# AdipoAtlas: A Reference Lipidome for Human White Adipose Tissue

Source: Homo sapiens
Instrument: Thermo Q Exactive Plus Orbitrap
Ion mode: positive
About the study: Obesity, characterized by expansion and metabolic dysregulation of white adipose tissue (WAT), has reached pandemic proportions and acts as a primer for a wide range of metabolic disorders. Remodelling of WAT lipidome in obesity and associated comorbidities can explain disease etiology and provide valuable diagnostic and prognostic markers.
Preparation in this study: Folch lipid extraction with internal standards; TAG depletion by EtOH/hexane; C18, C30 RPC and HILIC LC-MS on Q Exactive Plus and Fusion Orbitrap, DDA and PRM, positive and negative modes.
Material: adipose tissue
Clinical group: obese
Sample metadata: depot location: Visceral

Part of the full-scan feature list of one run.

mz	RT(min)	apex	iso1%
274.937	5.00	2.3e5	-
236.985	5.01	2.1e5	-
167.048	5.02	7.0e5	-
166.052	5.02	6.3e5	-
184.003	5.02	5.1e5	-
399.748	5.02	2.8e5	-
747.497	5.02	2.7e5	-
218.975	5.02	2.4e5	-
228.069	5.04	4.6e5	-
719.967	5.04	1.2e6	51
235.012	5.04	9.6e5	8
185.059	5.04	5.0e5	-
210.028	5.04	4.1e5	-
222.055	5.04	3.8e5	-
734.484	5.04	3.1e5	-
185.021	5.04	3.1e5	-
256.191	5.04	2.1e5	-
688.410	5.04	2.0e5	-
399.246	5.05	6.2e5	-
322.956	5.05	5.4e5	-
408.251	5.05	3.9e5	-
201.002	5.05	3.0e5	-
770.012	5.05	2.1e5	84
333.213	5.06	1.3e6	19
721.943	5.06	2.6e5	57
191.093	5.07	5.3e5	-
733.983	5.10	5.5e5	18
214.084	5.10	2.9e5	-
410.216	5.10	2.3e5	54
719.466	5.10	1.7e6	-
200.042	5.10	5.6e5	-
256.964	5.10	5.5e5	-
198.996	5.10	3.2e5	-
339.018	5.10	2.6e5	-
201.002	5.10	2.6e5	-
175.999	5.10	2.5e5	-
153.113	5.11	5.1e5	-
316.002	5.11	3.6e5	-
163.098	5.11	2.8e5	-
165.114	5.11	2.6e5	-
178.109	5.11	2.4e5	-
198.997	5.12	2.4e5	-
151.098	5.14	4.5e5	-
192.124	5.14	2.2e5	-
430.265	5.16	6.2e5	-
214.084	5.16	3.7e5	-
162.969	5.18	1.1e6	-
234.650	5.18	2.1e5	-
170.081	5.19	2.7e5	-
199.006	5.20	2.2e5	-
160.108	5.21	3.4e5	-
199.189	5.23	7.8e5	-
430.766	5.23	2.5e5	-
769.510	5.23	2.2e5	-
214.084	5.26	4.9e5	-
183.061	5.28	2.6e6	-
504.367	5.28	3.5e5	-
193.986	5.29	1.6e6	-
153.113	5.29	5.2e5	-
151.098	5.29	5.1e5	-
163.098	5.29	4.5e5	-
193.002	5.29	3.3e5	-
165.114	5.29	2.9e5	-
178.109	5.29	2.4e5	-
797.652	5.30	4.0e5	-
504.701	5.30	2.9e5	-
747.533	5.30	2.2e5	79
800.672	5.31	4.4e5	-
321.290	5.32	4.8e5	24
423.275	5.33	2.1e6	13
303.105	5.33	3.4e5	-
199.006	5.33	2.3e5	-
298.149	5.34	5.0e5	-
799.668	5.35	9.3e5	-
423.776	5.37	9.6e5	-
170.129	5.37	6.6e5	11
628.426	5.37	4.1e5	38
465.285	5.38	2.4e6	48
771.637	5.38	3.6e5	49
691.574	5.39	3.2e5	46
581.300	5.39	2.2e5	-
176.023	5.40	2.4e6	-
214.084	5.40	4.0e5	-
466.288	5.40	3.7e5	-
228.069	5.41	4.2e5	-
773.653	5.41	3.8e5	-
467.763	5.41	2.4e5	50
755.996	5.42	4.3e5	-
499.286	5.42	4.0e5	-
286.166	5.42	3.0e5	-
801.684	5.42	2.3e5	51
183.061	5.43	2.5e6	-
153.113	5.43	9.3e5	-
151.098	5.43	6.4e5	-
165.114	5.43	5.0e5	-
192.124	5.43	3.2e5	-
167.129	5.43	3.2e5	-
178.109	5.43	2.6e5	-
201.002	5.43	2.4e5	-
427.389	5.44	1.1e6	26
452.277	5.44	7.9e5	-
745.621	5.44	2.9e5	42
274.201	5.44	2.9e5	-
198.996	5.44	2.5e5	-
425.373	5.45	3.9e5	22
175.975	5.47	3.4e5	-
421.259	5.48	4.2e5	38
715.574	5.48	2.5e5	-
403.209	5.49	2.2e5	-
717.590	5.51	5.2e5	43
223.096	5.51	4.5e5	-
452.779	5.51	3.5e5	-
687.473	5.51	2.1e5	-
158.978	5.52	8.4e5	-
247.144	5.55	1.6e6	16
178.134	5.55	8.4e5	11
194.118	5.55	2.7e5	-
239.106	5.55	1.9e6	9
711.541	5.55	5.5e5	47
669.437	5.55	2.6e5	96
756.498	5.55	2.2e5	-
464.313	5.56	1.7e6	-
687.543	5.56	4.5e5	44
778.009	5.56	4.2e5	-
488.311	5.56	2.3e5	-
510.355	5.57	2.4e5	-
217.049	5.58	1.7e6	-
214.084	5.58	4.1e5	-
364.256	5.58	3.1e5	40
421.340	5.58	3.1e5	-
399.358	5.59	2.0e6	20
465.317	5.59	4.6e5	-
741.479	5.60	1.4e6	-
399.394	5.60	1.2e6	27
452.313	5.60	3.3e5	-
675.543	5.60	2.5e5	36
508.340	5.60	2.5e5	-
742.983	5.60	2.3e5	-
151.098	5.60	2.1e5	-
661.528	5.61	6.7e5	-
755.494	5.61	5.4e5	-
153.113	5.61	2.7e5	-
298.149	5.61	1.1e6	15
303.105	5.62	7.8e5	-
519.377	5.63	3.4e5	-
662.531	5.63	2.9e5	23
425.222	5.63	2.2e5	52
742.482	5.64	5.1e5	-
460.280	5.64	3.1e5	27
506.324	5.65	2.3e5	-
176.023	5.66	2.1e6	-
395.703	5.66	5.1e5	47
519.043	5.66	2.9e5	-
214.085	5.67	3.7e5	-
215.089	5.68	5.0e5	-
214.095	5.68	3.7e5	-
790.399	5.68	2.1e5	-
158.154	5.69	1.7e6	12
214.084	5.71	4.3e5	-
421.259	5.71	2.7e5	58
393.308	5.72	6.5e5	-
371.363	5.74	1.7e6	23
445.288	5.74	1.1e6	42
194.054	5.74	5.2e5	-
777.507	5.74	4.6e5	-
509.699	5.74	2.0e5	68
193.986	5.75	1.3e6	8
530.324	5.75	1.1e6	29
741.980	5.75	1.0e6	-
526.293	5.75	6.2e5	33
614.382	5.75	6.2e5	57
196.052	5.75	4.8e5	-
158.154	5.76	1.3e6	-
366.139	5.76	2.9e5	-
510.355	5.77	9.2e5	28
532.339	5.77	2.2e5	-
214.095	5.78	3.7e5	-
156.981	5.79	3.2e5	-
270.623	5.79	2.3e5	-
183.061	5.80	2.2e6	-
508.340	5.80	8.7e5	25
202.180	5.80	4.7e5	14
524.275	5.80	4.5e5	-
151.108	5.80	3.0e5	-
177.981	5.81	1.7e6	-
150.104	5.81	1.3e6	-
152.101	5.81	1.3e6	-
528.308	5.81	4.5e5	41
672.452	5.81	3.2e5	36
317.259	5.81	2.9e5	-
487.298	5.82	1.1e6	51
224.128	5.85	1.2e6	14
165.076	5.85	9.6e5	-
363.191	5.86	2.5e5	-
506.324	5.87	7.9e5	34
481.312	5.87	5.5e5	-
153.113	5.87	8.2e5	-
151.098	5.87	5.8e5	-
486.346	5.87	3.6e5	-
214.085	5.88	4.1e5	-
